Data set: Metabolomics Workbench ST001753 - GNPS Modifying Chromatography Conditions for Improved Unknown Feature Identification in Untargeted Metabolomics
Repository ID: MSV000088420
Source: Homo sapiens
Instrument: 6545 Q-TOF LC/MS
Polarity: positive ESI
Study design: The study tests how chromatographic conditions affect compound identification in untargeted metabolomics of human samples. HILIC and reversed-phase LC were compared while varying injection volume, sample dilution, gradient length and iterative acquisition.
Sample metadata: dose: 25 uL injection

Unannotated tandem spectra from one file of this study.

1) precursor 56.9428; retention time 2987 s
56.942 [100]
42.033 [3]

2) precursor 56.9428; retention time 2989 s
55.935 [100]
56.049 [26]
56.941 [26]
56.965 [16]
57.052 [1]
56.084 [1]

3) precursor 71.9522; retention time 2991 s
71.952 [100]
42.034 [48]
55.934 [26]
44.051 [21]
57.056 [8]
55.054 [7]
43.016 [7]
53.039 [6]
56.049 [4]
55.957 [4]
40.323 [2]
44.012 [2]

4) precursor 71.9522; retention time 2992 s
71.952 [100]
55.934 [33]
55.957 [32]
57.058 [24]
44.049 [16]
42.035 [16]
55.056 [13]
70.065 [6]
43.038 [5]
57.133 [1]
57.100 [1]

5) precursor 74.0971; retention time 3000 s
46.065 [100]
44.050 [66]
74.096 [21]
42.033 [19]
49.989 [16]
55.934 [15]
41.038 [12]
57.936 [5]
56.935 [5]
46.970 [5]

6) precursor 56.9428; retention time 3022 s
56.942 [100]
40.026 [8]

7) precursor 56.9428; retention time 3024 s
56.942 [100]
41.039 [14]
42.033 [5]

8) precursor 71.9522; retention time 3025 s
71.952 [100]
42.034 [12]
55.054 [10]
55.934 [8]
43.054 [7]
56.050 [5]
57.057 [5]
44.050 [4]
56.038 [3]
53.041 [2]
40.149 [1]
40.046 [1]

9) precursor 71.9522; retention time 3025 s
71.952 [100]
55.054 [16]
57.058 [14]
55.934 [9]
44.049 [5]
55.958 [5]
42.034 [4]
41.038 [3]
56.050 [2]
53.039 [2]
55.980 [2]

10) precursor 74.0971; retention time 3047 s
46.066 [100]
44.049 [36]
74.097 [17]
56.935 [10]
41.958 [4]
49.986 [4]

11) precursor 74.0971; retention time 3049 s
46.066 [100]
44.050 [99]
56.935 [27]
74.096 [25]
42.033 [11]
46.841 [3]

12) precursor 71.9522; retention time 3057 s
71.952 [100]
55.935 [26]
55.957 [19]
42.035 [16]
55.055 [9]
44.050 [8]
57.057 [6]
43.056 [4]
56.049 [4]
53.036 [1]

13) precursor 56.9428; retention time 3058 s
55.935 [100]
56.941 [19]
56.965 [12]
56.049 [11]
57.053 [6]

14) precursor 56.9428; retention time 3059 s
56.942 [100]
42.034 [6]
41.039 [3]

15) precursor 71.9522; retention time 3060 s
71.952 [100]
42.034 [23]
57.058 [21]
44.050 [14]
55.934 [13]
55.959 [12]
55.054 [5]
43.054 [5]
56.050 [4]
40.782 [1]
57.497 [1]

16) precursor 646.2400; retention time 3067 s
305.149 [100]
646.238 [95]
273.122 [17]
287.138 [8]
342.097 [4]
614.207 [3]

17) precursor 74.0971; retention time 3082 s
46.066 [100]
74.097 [42]
44.050 [36]
45.058 [8]
56.935 [7]
42.034 [6]

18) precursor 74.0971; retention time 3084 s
46.066 [100]
44.050 [67]
74.096 [42]
42.034 [19]
58.042 [15]
45.057 [10]
58.065 [10]
41.958 [6]
49.988 [5]
56.935 [4]

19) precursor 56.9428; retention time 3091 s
56.942 [100]
42.034 [6]

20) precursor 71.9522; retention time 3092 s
71.953 [100]
44.050 [32]
55.958 [18]
56.049 [12]
55.054 [11]
55.934 [10]
57.058 [9]
42.034 [7]
56.194 [2]
40.361 [1]
57.394 [1]

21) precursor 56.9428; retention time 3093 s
56.942 [100]
42.035 [3]
41.027 [2]

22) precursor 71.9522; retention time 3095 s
71.952 [100]
55.957 [16]
55.055 [12]
42.035 [11]
57.057 [8]
44.050 [5]
55.932 [3]
60.042 [1]

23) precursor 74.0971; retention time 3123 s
46.066 [100]
74.097 [47]
44.050 [32]
46.994 [5]
45.057 [5]
57.936 [4]

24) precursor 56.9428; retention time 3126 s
56.942 [100]
42.034 [8]

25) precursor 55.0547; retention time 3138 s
53.036 [100]

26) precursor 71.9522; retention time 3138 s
71.952 [100]
57.056 [15]
44.050 [14]
42.034 [11]
55.958 [6]
55.055 [6]
53.938 [5]
53.036 [5]
41.040 [4]
56.838 [4]
55.933 [4]
54.033 [3]
56.049 [2]
40.121 [2]

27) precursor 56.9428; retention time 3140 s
56.942 [100]
41.039 [11]

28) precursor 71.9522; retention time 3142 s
71.952 [100]
44.050 [20]
55.934 [15]
57.058 [12]
56.050 [9]
55.957 [8]
43.053 [6]
42.034 [6]
56.607 [1]
44.010 [1]

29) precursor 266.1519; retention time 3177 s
113.963 [100]
136.989 [96]
123.115 [72]
234.131 [71]
206.202 [69]
203.001 [53]
57.071 [53]
204.873 [43]
73.063 [41]
93.071 [38]
183.099 [31]
138.000 [29]
187.114 [26]
169.031 [24]

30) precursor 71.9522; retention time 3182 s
71.952 [100]
57.058 [27]
55.957 [11]
53.039 [6]
42.034 [6]
55.055 [6]
55.934 [6]
44.050 [3]
40.267 [3]
56.048 [1]

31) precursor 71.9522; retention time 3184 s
71.952 [100]
44.050 [19]
57.058 [16]
55.957 [10]
56.050 [9]
42.035 [8]
55.935 [8]
56.004 [1]
40.028 [1]
43.056 [1]
56.079 [1]

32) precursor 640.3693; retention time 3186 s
640.367 [100]
464.336 [37]
465.338 [6]
85.030 [4]
93.071 [2]
91.055 [1]
102.055 [1]
463.325 [1]
144.102 [1]
295.121 [1]
199.139 [1]
338.087 [1]
251.128 [1]
133.099 [1]

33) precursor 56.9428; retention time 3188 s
56.942 [100]
54.939 [5]
42.034 [3]

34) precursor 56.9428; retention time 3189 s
56.941 [100]
42.008 [4]
42.035 [3]

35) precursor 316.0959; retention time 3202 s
316.094 [100]
206.037 [17]
155.986 [14]
67.052 [13]
223.063 [12]
206.917 [12]
132.079 [11]
205.896 [10]
226.120 [10]
117.067 [9]
166.867 [9]
147.997 [8]
270.149 [7]
288.163 [7]

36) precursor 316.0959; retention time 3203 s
316.095 [100]
298.152 [11]
270.204 [10]
164.145 [8]
222.956 [8]
270.106 [8]
232.078 [8]
192.102 [8]
290.105 [7]
85.062 [6]
260.104 [5]
272.067 [5]
270.147 [5]
111.984 [5]

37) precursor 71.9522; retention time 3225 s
71.952 [100]
55.957 [31]
55.935 [25]
44.050 [18]
57.057 [10]
56.050 [5]
43.454 [4]
55.053 [3]
43.951 [3]
42.033 [3]

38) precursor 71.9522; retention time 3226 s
71.952 [100]
57.057 [16]
55.958 [12]
55.935 [6]
42.033 [6]
55.054 [5]
56.050 [4]
41.039 [3]
70.066 [2]
44.048 [1]

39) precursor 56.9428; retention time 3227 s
56.941 [100]
42.034 [28]

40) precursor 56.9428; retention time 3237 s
55.935 [100]
56.942 [34]
56.965 [28]
56.050 [19]
57.053 [2]

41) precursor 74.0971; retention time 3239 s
46.066 [100]
44.050 [25]
56.935 [21]
74.097 [20]
42.034 [8]
45.058 [6]
55.933 [4]

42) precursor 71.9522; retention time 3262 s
71.952 [100]
55.934 [22]
42.035 [12]
57.058 [10]
55.957 [10]
44.050 [7]
56.184 [1]
56.048 [1]
57.193 [1]

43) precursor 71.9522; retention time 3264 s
71.952 [100]
57.058 [22]
55.958 [14]
56.050 [11]
42.034 [6]
44.049 [6]
43.953 [5]
55.934 [2]
40.121 [2]

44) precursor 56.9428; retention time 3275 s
56.942 [100]
41.026 [10]
40.031 [6]
42.035 [6]

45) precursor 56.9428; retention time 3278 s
55.935 [100]
56.940 [22]
56.050 [18]
56.965 [17]
57.053 [6]
56.079 [1]

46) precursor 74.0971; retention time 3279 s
46.066 [100]
44.050 [25]
42.034 [21]
74.096 [17]
45.058 [16]
56.935 [13]
58.066 [13]
49.988 [9]
55.957 [6]

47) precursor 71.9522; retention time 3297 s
71.952 [100]
55.934 [16]
55.957 [12]
44.050 [11]
55.054 [6]
57.057 [6]
42.034 [4]
56.052 [4]
43.454 [4]
70.065 [3]
53.038 [2]
40.096 [1]
42.288 [1]

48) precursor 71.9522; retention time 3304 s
71.952 [100]
55.958 [26]
44.050 [22]
57.058 [18]
42.035 [15]
55.934 [12]
55.054 [8]
56.108 [2]
44.392 [1]

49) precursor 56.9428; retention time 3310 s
55.935 [100]
56.941 [30]
56.050 [20]
56.965 [16]
57.053 [7]

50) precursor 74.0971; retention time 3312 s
46.066 [100]
44.050 [37]
74.097 [23]
45.058 [10]
42.034 [8]
56.935 [5]

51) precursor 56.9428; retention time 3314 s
56.942 [100]
41.038 [9]
41.027 [7]
42.033 [2]

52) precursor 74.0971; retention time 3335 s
46.066 [100]
74.097 [33]
44.050 [21]
57.034 [6]
42.034 [5]

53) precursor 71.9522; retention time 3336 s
71.953 [100]
42.034 [27]
56.050 [18]
55.934 [9]
44.049 [7]
43.017 [1]
44.281 [1]
70.066 [1]
42.062 [1]

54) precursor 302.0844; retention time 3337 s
215.052 [100]
213.036 [22]
173.004 [14]
175.020 [10]
216.054 [5]
161.133 [4]
270.131 [3]

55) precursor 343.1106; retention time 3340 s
215.051 [100]
213.036 [18]
217.067 [10]
261.057 [4]

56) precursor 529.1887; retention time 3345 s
469.167 [100]
470.171 [14]
511.178 [13]
263.072 [12]
467.188 [12]
425.176 [11]
191.107 [7]
485.198 [5]
497.238 [5]
279.066 [4]
413.107 [4]
437.219 [4]
479.226 [4]

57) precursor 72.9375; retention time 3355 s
55.935 [100]
72.937 [84]
43.018 [12]
45.034 [4]
41.013 [4]
58.055 [3]

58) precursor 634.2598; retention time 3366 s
634.258 [100]
300.142 [15]
299.138 [14]
428.153 [5]
430.167 [5]
429.162 [4]
427.149 [2]
301.123 [2]
302.122 [2]
315.135 [1]
516.230 [1]
616.245 [1]
205.097 [1]
316.136 [1]

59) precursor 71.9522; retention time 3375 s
71.952 [100]
44.050 [29]
57.057 [12]
56.049 [8]
55.934 [8]
43.054 [5]
43.018 [4]
55.957 [3]
57.209 [1]
40.215 [1]
57.124 [1]
45.052 [1]
42.034 [1]

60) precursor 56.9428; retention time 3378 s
56.942 [100]
42.033 [5]

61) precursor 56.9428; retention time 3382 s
55.935 [100]
56.942 [42]
56.965 [38]
56.050 [27]
57.237 [1]
57.055 [1]
56.079 [1]
56.995 [1]

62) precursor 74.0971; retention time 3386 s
46.065 [100]
74.097 [24]
56.936 [20]
44.049 [12]
45.058 [8]
42.033 [4]

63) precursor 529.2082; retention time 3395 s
529.204 [100]
353.172 [38]
307.166 [6]
354.175 [4]
309.182 [2]
483.201 [2]

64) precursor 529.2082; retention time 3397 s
529.204 [100]
353.172 [36]
307.167 [7]
354.175 [3]
483.197 [3]
309.181 [2]
485.213 [1]

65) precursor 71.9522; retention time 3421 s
71.952 [100]
55.958 [27]
55.934 [20]
55.054 [12]
56.049 [11]
44.050 [5]
44.071 [4]
56.101 [1]

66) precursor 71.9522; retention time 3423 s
71.951 [100]
55.055 [14]
42.034 [12]
57.058 [9]
56.049 [9]
55.957 [9]
55.935 [3]
44.050 [2]
44.998 [1]
53.939 [1]
55.076 [1]

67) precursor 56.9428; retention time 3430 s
56.942 [100]
41.039 [9]

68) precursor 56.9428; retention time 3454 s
56.941 [100]
41.039 [15]

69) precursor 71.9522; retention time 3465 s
71.952 [100]
55.934 [12]
56.050 [7]
55.957 [6]
44.050 [5]
55.054 [4]
42.033 [4]
70.064 [4]
40.140 [1]
55.068 [1]
57.057 [1]

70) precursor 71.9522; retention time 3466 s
71.952 [100]
55.957 [39]
57.057 [19]
44.050 [10]
43.043 [8]
55.934 [5]
40.125 [3]
43.018 [2]
41.002 [1]
42.035 [1]

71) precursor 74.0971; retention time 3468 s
46.066 [100]
44.050 [56]
74.097 [51]
57.935 [18]
42.035 [7]
41.959 [4]
45.058 [3]

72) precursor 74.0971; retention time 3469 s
46.066 [100]
44.050 [75]
42.035 [21]
74.096 [16]
59.045 [11]
46.987 [8]
56.935 [7]
41.510 [4]

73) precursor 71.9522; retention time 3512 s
71.952 [100]
55.054 [17]
55.958 [14]
55.934 [11]
44.050 [8]
53.038 [6]
56.050 [5]
43.055 [3]
70.064 [3]
57.058 [2]
42.035 [2]
40.055 [1]

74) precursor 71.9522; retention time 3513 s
71.952 [100]
55.055 [22]
55.934 [17]
57.056 [14]
56.050 [12]
55.956 [12]
55.018 [11]
41.038 [7]
42.033 [6]
56.966 [2]
44.051 [2]

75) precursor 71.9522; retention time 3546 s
71.952 [100]
55.935 [15]
57.058 [9]
42.033 [8]
56.049 [6]
43.953 [5]
44.049 [4]
55.053 [2]
40.270 [2]
64.712 [2]
40.099 [1]
55.399 [1]
41.904 [1]

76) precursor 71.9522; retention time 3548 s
71.952 [100]
55.934 [13]
57.057 [12]
44.050 [10]
42.034 [7]
70.065 [6]
55.053 [3]
55.957 [3]
40.095 [1]

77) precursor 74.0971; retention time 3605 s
46.065 [100]
44.050 [36]
74.097 [23]
49.988 [10]

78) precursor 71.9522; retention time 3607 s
71.952 [100]
42.034 [19]
44.050 [14]
55.934 [9]
55.957 [9]
56.049 [7]
55.055 [5]
44.248 [1]
57.056 [1]
40.059 [1]
42.059 [1]

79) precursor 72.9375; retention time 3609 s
72.937 [100]
55.935 [88]
45.034 [10]
44.997 [4]

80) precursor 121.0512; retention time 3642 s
65.044 [100]
94.046 [42]
67.035 [14]
93.039 [13]
52.023 [4]

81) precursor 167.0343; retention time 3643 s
149.030 [100]
121.035 [39]
93.040 [29]
65.044 [22]

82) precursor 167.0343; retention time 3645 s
149.031 [100]
121.036 [44]
93.041 [30]
65.045 [23]

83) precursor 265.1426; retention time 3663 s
223.133 [100]
167.070 [15]
135.044 [13]
153.054 [11]
57.070 [4]

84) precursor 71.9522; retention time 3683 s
71.951 [100]
57.057 [27]
55.958 [24]
44.050 [7]
55.053 [7]
42.035 [6]
55.934 [5]
58.065 [4]
43.042 [3]
44.013 [2]
40.028 [2]
42.227 [1]

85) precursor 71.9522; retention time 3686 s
71.952 [100]
55.958 [28]
57.057 [26]
55.935 [22]
56.049 [13]
41.039 [9]
43.952 [9]
42.033 [7]
55.054 [7]
57.081 [1]
44.049 [1]

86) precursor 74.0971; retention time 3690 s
46.066 [100]
44.050 [49]
74.096 [39]
42.034 [16]
45.057 [11]
41.958 [9]

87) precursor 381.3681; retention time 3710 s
85.028 [100]
381.366 [52]
313.238 [10]
211.205 [5]

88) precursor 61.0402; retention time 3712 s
44.014 [100]
61.040 [14]
43.030 [8]
44.052 [6]

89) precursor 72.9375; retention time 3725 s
55.935 [100]
72.937 [96]
44.997 [12]
46.067 [4]

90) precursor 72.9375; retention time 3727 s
72.937 [100]
55.935 [87]
45.035 [14]
44.996 [4]

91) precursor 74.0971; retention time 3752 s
46.066 [100]
44.050 [36]
74.096 [29]
56.935 [23]
